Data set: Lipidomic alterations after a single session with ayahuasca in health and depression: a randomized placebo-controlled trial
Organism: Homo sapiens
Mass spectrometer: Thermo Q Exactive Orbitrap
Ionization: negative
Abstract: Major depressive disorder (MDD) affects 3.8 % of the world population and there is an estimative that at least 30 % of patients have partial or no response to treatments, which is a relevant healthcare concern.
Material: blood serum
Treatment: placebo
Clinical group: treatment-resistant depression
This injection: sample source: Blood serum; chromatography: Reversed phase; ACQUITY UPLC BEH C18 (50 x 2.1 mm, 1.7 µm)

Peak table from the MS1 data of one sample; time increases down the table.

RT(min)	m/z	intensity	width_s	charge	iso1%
2.88	375.2207	4.4e5	7	1	24
2.88	312.8988	3.5e5	91	-	-
2.88	141.0116	2.5e5	17	-	-
2.88	654.8080	1.4e5	76	-	-
2.88	235.9208	9.5e4	105	-	-
2.90	290.8835	1.1e5	38	-	-
2.91	329.1604	8.7e4	52	-	-
2.92	512.8383	1.4e5	68	-	-
2.92	300.0814	8.9e4	32	-	-
2.92	117.0194	8.3e4	79	-	-
2.93	293.8911	4.5e5	87	1	11
2.93	430.8354	2.6e5	61	-	-
2.95	141.0114	2.7e5	19	-	-
2.95	172.9505	9.0e4	9	-	-
2.96	141.0239	3.0e5	5	-	-
2.96	140.9728	1.6e5	6	-	-
2.96	436.8581	9.8e4	57	-	-
2.97	294.8882	3.6e5	77	-	-
2.97	360.8788	7.7e4	24	-	-
2.98	431.8350	9.9e4	70	-	-
2.98	452.2937	9.3e4	37	-	-
3.00	112.0016	7.8e4	18	-	-
3.01	572.8051	1.5e5	69	-	-
3.02	412.8242	7.8e4	65	-	-
3.04	141.0227	3.0e5	39	-	-
3.04	372.8651	2.1e5	75	-	-
3.04	271.1189	8.0e4	94	-	-
3.06	329.2486	1.3e5	10	-	-
3.06	524.2780	1.0e5	5	-	-
3.07	336.8937	1.8e5	47	-	-
3.09	234.9287	1.5e5	66	-	-
3.09	348.2754	1.2e5	27	-	-
3.11	217.1081	7.8e4	58	-	-
3.13	300.0810	9.3e4	11	-	-
3.13	255.1238	8.3e4	27	-	-
3.14	347.1715	2.4e5	6	-	-
3.14	337.1426	2.3e5	6	-	-
3.14	424.8560	1.3e5	11	-	-
3.16	339.1397	8.2e4	4	-	-
3.18	146.9600	2.1e5	33	-	-
3.18	140.9726	1.5e5	14	-	-
3.18	367.8856	8.7e4	107	-	-
3.19	365.8885	1.9e5	107	-	-
3.19	537.3465	9.1e4	35	-	-
3.19	146.9186	8.9e4	34	-	-
3.20	141.0248	1.2e5	12	-	-
3.23	327.1806	9.7e4	105	-	-
3.23	186.1581	8.7e4	7	-	-
3.23	169.1233	8.0e4	27	-	-
3.24	141.0623	1.4e5	13	-	-
3.25	547.8625	1.3e5	64	-	-
3.25	147.0133	8.4e4	19	-	-
3.27	267.2329	1.6e5	13	-	-
3.27	500.2780	1.4e5	6	-	-
3.27	248.0799	1.0e5	51	-	-
3.28	433.9550	1.6e5	147	-	-
3.28	169.9360	9.8e4	21	-	-
3.29	217.0137	3.8e5	13	-	-
3.29	216.9186	1.8e5	13	-	-
3.29	146.9610	1.6e5	13	-	-
3.29	472.9169	8.5e4	26	-	-
3.30	141.0114	2.6e5	14	-	-
3.30	146.9598	2.0e5	20	-	-
3.30	412.9500	1.1e5	53	-	-
3.30	127.0764	7.8e4	49	-	-
3.31	330.8926	2.8e5	73	-	-
3.31	141.0252	1.1e5	11	-	-
3.31	373.1865	9.3e4	111	-	-
3.33	178.0954	9.9e4	101	-	-
3.33	396.1461	8.4e4	19	-	-
3.34	217.0897	1.7e5	13	-	-
3.34	149.0607	8.5e4	15	-	-
3.34	529.8522	8.3e4	15	-	-
3.34	357.9745	7.9e4	12	-	-
3.35	268.9014	3.1e5	198	-	-
3.35	468.8364	8.4e4	21	-	-
3.36	278.0006	3.4e5	164	-	-
3.36	217.0171	1.6e5	14	-	-
3.36	171.0663	9.4e4	101	-	-
3.38	408.8695	1.7e5	35	-	-
3.38	189.9795	8.0e4	24	-	-
3.38	114.9364	7.7e4	4	-	-
3.39	302.9989	1.7e5	38	-	-
3.39	221.9993	1.4e5	31	-	-
3.39	434.9318	1.3e5	35	-	-
3.39	412.8243	1.1e5	5	-	-
3.39	201.0142	9.3e4	9	-	-
3.40	390.9137	2.5e5	47	-	-
3.40	451.8750	1.8e5	15	-	-
3.40	290.9059	1.2e5	56	-	-
3.40	426.8529	8.0e4	16	-	-
3.40	494.8282	7.6e4	7	-	-
3.41	217.0202	1.0e5	6	-	-
3.41	353.9290	9.2e4	21	-	-
3.42	188.0353	1.7e5	124	-	-
3.42	224.9928	1.7e5	49	-	-
3.42	313.1652	8.5e4	12	-	-
3.42	416.9745	7.9e4	13	-	-
3.44	203.0294	4.3e5	21	-	-
3.44	217.0867	1.9e5	9	-	-
3.44	457.9983	1.2e5	12	-	-
3.44	159.0148	1.1e5	27	-	-
3.44	136.0165	8.7e4	5	-	-
3.45	375.9956	3.6e5	28	-	-
3.45	467.3114	3.0e5	4	-	-
3.45	236.9530	1.8e5	112	-	-
3.45	478.9832	9.0e4	12	-	-
3.45	316.9123	9.0e4	8	-	-
3.45	301.0777	8.1e4	7	-	-
3.45	298.1564	8.0e4	7	-	-
3.46	255.9485	4.2e5	23	-	-
3.46	441.0177	4.1e5	23	-	-
3.46	394.9812	4.0e5	23	1	31
3.46	203.9827	2.7e5	43	-	-
3.46	314.9804	1.9e5	79	-	-
3.46	414.8724	1.2e5	25	-	-
3.46	139.0231	1.1e5	7	-	-
3.46	345.0344	9.7e4	14	-	-
3.46	212.9284	9.5e4	58	-	-
3.46	501.0264	8.6e4	10	-	-
3.46	167.0714	8.2e4	6	-	-
3.47	216.9919	4.6e5	105	-	-
3.47	217.0140	4.6e5	16	-	-
3.47	379.0036	3.7e5	10	1	34
3.47	365.0315	2.9e5	21	-	-
3.47	344.9988	2.9e5	18	-	-
3.47	442.8665	2.1e5	118	-	-
3.47	216.9169	2.1e5	11	-	-
3.47	476.2783	1.5e5	4	-	-
3.47	428.9149	1.3e5	36	-	-
3.47	392.8927	9.7e4	50	-	-
3.47	271.9255	9.5e4	36	-	-
3.49	318.9950	4.3e5	27	1	21
3.49	469.8852	3.5e5	120	-	-
3.49	174.9924	3.3e5	68	-	-
3.49	476.9844	2.9e5	21	-	-
3.49	307.9930	2.5e5	138	-	-
3.49	412.8949	1.9e5	31	-	-
3.49	330.9469	1.8e5	44	-	-
3.49	189.0072	1.6e5	22	-	-
3.49	301.0106	1.3e5	34	-	-
3.49	568.9480	1.2e5	9	-	-
3.49	599.0065	1.1e5	18	-	-
3.49	257.1394	1.1e5	40	-	-
3.49	273.1345	8.7e4	29	-	-
3.50	343.0369	3.6e5	16	1	29
3.50	264.9461	2.5e5	23	-	-
3.50	269.0131	2.0e5	34	-	-
3.50	396.9818	1.5e5	21	-	-
3.50	523.0210	1.4e5	22	-	-
3.50	442.0200	1.0e5	10	-	-
3.50	279.0392	9.9e4	32	-	-
3.50	194.9817	9.5e4	25	-	-
3.50	301.0263	8.4e4	14	-	-
3.50	470.2612	7.9e4	47	-	-
3.51	360.9766	3.5e5	52	-	-
3.51	532.9813	2.4e5	29	-	-
3.51	517.0036	2.2e5	15	-	-
3.51	176.9809	2.1e5	20	-	-
3.51	203.9907	2.1e5	47	-	-
3.51	378.9849	1.5e5	26	-	-
3.52	256.9459	4.3e5	26	-	-
3.52	314.9157	2.8e5	33	-	-
3.52	400.9981	2.7e5	40	-	-
3.52	204.0264	2.1e5	24	-	-
3.52	217.0171	1.9e5	10	-	-
3.52	336.9516	1.7e5	32	-	-
3.52	614.9840	1.7e5	34	-	-
3.52	157.0355	1.4e5	25	-	-
3.52	222.9765	1.4e5	20	-	-
3.52	219.9991	1.2e5	31	-	-
3.52	201.0336	1.2e5	25	-	-
3.52	309.0318	8.8e4	27	-	-
3.52	357.1916	7.7e4	25	-	-
3.53	477.9861	1.0e5	12	-	-
3.53	171.0200	9.6e4	108	-	-
3.53	468.8365	8.0e4	39	-	-
3.55	217.0901	1.9e5	8	-	-
3.55	305.2488	1.6e5	7	-	-
3.55	216.9200	1.5e5	6	-	-
3.55	125.9000	1.4e5	19	-	-
3.55	141.0624	1.2e5	9	-	-
3.55	315.9156	1.1e5	19	-	-
3.55	178.9782	1.0e5	25	-	-
3.55	206.9804	1.0e5	36	-	-
3.55	140.9735	9.9e4	12	-	-
3.55	248.0802	8.7e4	6	-	-
3.56	287.9114	4.1e5	171	-	-
3.56	295.9201	2.5e5	135	-	-
3.56	141.0097	2.2e5	3	-	-
3.56	393.9040	2.2e5	121	-	-
3.56	289.9085	1.7e5	152	-	-
3.56	347.8781	1.3e5	93	-	-
3.56	327.1806	8.4e4	12	-	-
3.57	209.9341	2.7e5	214	-	-
3.57	190.8945	2.3e5	177	-	-
3.57	201.0164	1.5e5	14	-	-
3.57	543.2840	1.4e5	10	-	-
3.57	216.9842	9.9e4	8	-	-
3.57	274.9622	9.1e4	26	-	-
3.57	298.2466	8.1e4	6	-	-
3.58	188.0105	1.4e5	27	-	-
3.58	194.9280	1.2e5	26	-	-
3.58	188.0051	1.2e5	15	-	-
3.61	217.0123	4.0e5	15	-	-
3.61	334.8966	3.6e5	149	-	-
3.62	348.8755	2.6e5	94	-	-
3.63	406.9359	1.2e5	78	-	-
3.63	188.9718	9.4e4	37	-	-
3.63	114.9363	8.2e4	41	-	-
3.64	141.0224	2.8e5	17	-	-
3.64	412.8739	1.7e5	93	-	-
3.64	550.7695	1.1e5	13	-	-
3.64	376.8912	7.8e4	9	-	-
3.64	303.1814	7.7e4	4	-	-
3.65	141.0112	2.5e5	13	-	-
3.65	256.9194	1.9e5	120	-	-
3.65	490.8731	1.0e5	47	-	-
3.65	163.0400	7.6e4	26	-	-
3.67	146.9600	1.8e5	14	-	-
3.67	165.0193	1.6e5	4	-	-
3.67	217.1081	9.5e4	25	-	-
3.67	136.8630	8.4e4	7	-	-
3.67	401.2181	8.2e4	6	-	-
3.67	229.1079	7.8e4	8	-	-
3.68	218.9632	1.3e5	16	-	-
3.68	157.0504	9.3e4	33	-	-
3.69	216.9887	1.5e5	4	-	-
3.69	361.1865	7.7e4	12	-	-
3.70	572.8046	9.4e4	28	-	-
3.72	172.9500	8.2e4	7	-	-
3.72	301.0777	8.0e4	7	-	-
3.72	169.0169	8.0e4	25	-	-
3.72	147.0132	7.8e4	15	-	-
3.73	157.9940	8.7e4	12	-	-
3.74	145.0870	9.9e4	41	-	-
3.74	113.0608	8.7e4	28	-	-
3.74	257.1030	8.3e4	14	-	-
3.75	373.8975	3.6e5	99	-	-
3.75	216.9183	1.6e5	22	-	-
3.75	211.9313	1.2e5	62	-	-
3.75	187.1340	9.4e4	9	-	-
3.75	334.9927	9.2e4	12	-	-
3.75	194.9399	8.6e4	15	-	-
3.75	353.9284	7.8e4	12	-	-
3.76	146.9603	1.7e5	15	-	-
3.76	140.9717	1.3e5	20	-	-
3.76	543.2966	1.2e5	4	-	-
3.76	313.1652	7.8e4	17	-	-
3.77	328.9588	3.5e5	203	1	21
3.77	237.9503	1.3e5	140	-	-
3.77	175.0974	1.1e5	19	-	-
3.79	118.9183	2.7e5	209	-	-
3.79	136.8630	8.0e4	5	-	-
3.80	385.9703	1.7e5	58	-	-
3.80	364.9280	1.3e5	64	-	-
3.80	141.0081	1.0e5	10	-	-
3.80	259.1187	8.4e4	12	-	-
3.81	141.0222	2.6e5	32	-	-
3.81	329.1603	8.2e4	12	-	-
3.82	241.1445	7.7e4	36	-	-
3.82	271.1188	7.6e4	19	-	-
3.84	188.8975	3.4e5	206	-	-
3.84	221.0665	2.7e5	3	-	-
3.84	467.3115	2.6e5	11	-	-
3.84	163.0400	1.3e5	11	-	-
3.84	125.9000	1.2e5	17	-	-
3.84	512.8383	9.5e4	68	-	-
3.84	223.7981	7.7e4	13	-	-
3.85	366.8858	3.7e5	131	-	-
3.85	137.0275	3.3e5	35	-	-
3.85	201.0158	1.0e5	33	-	-
3.86	413.2217	3.1e5	7	-	-
3.86	270.8985	1.5e5	93	-	-
3.86	118.0411	1.0e5	90	-	-
3.86	550.8395	8.9e4	10	-	-
3.86	373.1865	8.7e4	27	-	-
3.86	165.0408	8.4e4	99	-	-
3.88	141.0111	2.3e5	6	-	-
3.88	444.8636	1.3e5	62	-	-
3.88	495.2247	1.0e5	7	-	-
3.88	231.0873	9.0e4	26	-	-
3.88	397.2443	8.6e4	7	-	-
3.88	358.9513	8.5e4	28	-	-
3.90	356.9770	1.3e5	70	-	-
3.90	172.9656	7.8e4	30	-	-
3.91	332.8837	9.7e4	45	-	-
3.91	376.8914	8.2e4	19	-	-
3.91	294.9425	7.8e4	17	-	-
3.92	217.0866	1.6e5	10	-	-
3.92	352.8570	1.1e5	69	-	-
3.92	273.1345	1.1e5	30	-	-
3.92	127.0764	8.2e4	12	-	-
3.92	401.2180	7.7e4	13	-	-
3.93	141.0613	1.3e5	14	-	-
3.93	470.8850	1.1e5	71	-	-
3.94	246.9941	9.1e4	39	-	-
3.94	122.0248	8.7e4	15	-	-
3.96	436.8584	8.6e4	4	-	-
3.97	274.8795	1.1e5	38	-	-
3.97	457.9978	9.2e4	23	-	-
3.97	249.1496	8.4e4	38	-	-
3.98	141.0229	2.5e5	4	-	-
3.98	494.8277	9.5e4	28	-	-
3.98	229.1078	7.8e4	13	-	-
3.99	125.9000	1.2e5	9	-	-
3.99	230.9346	1.1e5	80	-	-
3.99	149.0607	7.7e4	29	-	-
4.00	173.1043	1.1e5	38	-	-
4.00	113.0245	8.0e4	9	-	-
4.02	141.0111	2.8e5	21	-	-
4.02	146.9599	1.9e5	19	-	-
4.02	141.0613	1.3e5	13	-	-
4.02	155.1077	8.2e4	30	-	-
4.03	189.9796	8.7e4	8	-	-
4.04	289.1294	8.7e4	7	-	-
4.04	471.8825	8.6e4	57	-	-
4.04	163.0401	7.6e4	6	-	-
4.07	122.0329	1.1e5	23	-	-
4.08	376.9437	7.8e4	30	-	-
4.09	572.8047	1.1e5	58	-	-
4.09	654.8074	7.8e4	5	-	-
4.10	178.0954	8.7e4	36	-	-
4.11	125.9000	1.2e5	7	-	-
4.13	286.9508	9.4e4	51	-	-
4.13	230.0280	7.9e4	17	-	-
4.14	216.9159	1.1e5	9	-	-
4.16	217.0860	1.2e5	12	-	-
4.16	188.0106	7.6e4	7	-	-
4.17	125.9001	1.8e5	17	-	-
4.17	146.9604	1.7e5	28	-	-
4.17	209.0043	8.7e4	51	-	-
4.20	491.2456	7.6e4	8	-	-
4.22	141.0245	1.1e5	9	-	-
4.22	283.1913	8.8e4	6	-	-
4.22	240.9454	8.2e4	41	-	-
4.22	300.9121	7.7e4	13	-	-
4.23	259.1189	9.5e4	21	-	-
4.25	353.9290	8.7e4	12	-	-
4.27	141.0220	2.7e5	45	-	-
4.27	155.1077	9.3e4	17	-	-
4.27	376.8912	8.6e4	25	-	-
4.27	490.8729	8.5e4	6	-	-
4.27	331.2640	8.2e4	8	-	-
4.28	300.0806	1.1e5	67	-	-
4.28	147.0144	7.6e4	8	-	-
4.29	219.9990	9.7e4	52	-	-
4.29	329.1604	9.3e4	71	-	-
4.29	187.1340	8.7e4	45	-	-
4.29	412.9502	7.9e4	43	-	-
4.31	327.2539	9.7e4	19	-	-
4.31	225.1132	8.8e4	25	-	-
4.31	113.0609	8.4e4	27	-	-
4.32	439.2374	2.0e5	8	-	-
4.33	127.0764	8.7e4	28	-	-
4.34	141.0110	2.7e5	13	-	-
4.34	146.9599	1.8e5	20	-	-
4.34	534.8199	8.9e4	12	-	-
4.35	141.0243	1.2e5	10	-	-
4.35	194.9399	9.2e4	62	-	-
4.35	375.1659	9.1e4	7	-	-
4.35	381.0328	8.4e4	6	-	-
4.35	345.1553	7.9e4	12	-	-
4.35	445.2558	7.8e4	9	-	-
4.37	140.9721	1.4e5	45	-	-
4.37	496.3127	9.5e4	10	-	-
4.37	183.0046	8.3e4	28	-	-
4.37	175.0975	8.0e4	33	-	-
4.38	217.0127	2.9e5	17	-	-
4.38	141.0628	1.2e5	10	-	-
4.38	216.9196	1.2e5	8	-	-
4.38	358.9511	9.0e4	8	-	-
4.38	123.0564	8.3e4	25	-	-
4.38	272.8833	8.1e4	47	-	-
4.39	129.0194	1.1e5	82	-	-
4.40	130.9922	2.1e5	106	-	-
4.40	418.9129	9.8e4	72	-	-
4.42	452.2775	9.2e4	7	-	-
4.42	231.0872	8.0e4	35	-	-
4.44	188.9718	8.0e4	17	-	-
4.45	217.0137	2.9e5	17	-	-
4.45	246.9941	1.0e5	45	-	-
4.45	355.0105	9.9e4	95	-	-
4.46	140.9863	1.0e5	25	-	-
4.46	243.1601	1.0e5	58	-	-
4.46	401.2179	8.6e4	35	-	-
4.48	141.0121	2.6e5	9	-	-
4.48	216.9943	2.4e5	17	-	-
4.48	274.8798	1.0e5	9	-	-
4.48	318.0366	9.4e4	55	-	-
4.48	490.2496	8.6e4	9	-	-
4.49	256.9580	9.5e4	25	-	-
4.50	157.0505	1.1e5	44	-	-
4.50	257.2396	8.8e4	6	-	-
4.50	315.1811	8.2e4	6	-	-
4.50	378.9848	7.7e4	9	-	-
4.51	241.1445	1.0e5	29	-	-
4.51	818.5853	1.0e5	4	-	-
4.51	169.0170	8.0e4	36	-	-
4.51	624.2359	7.8e4	22	-	-
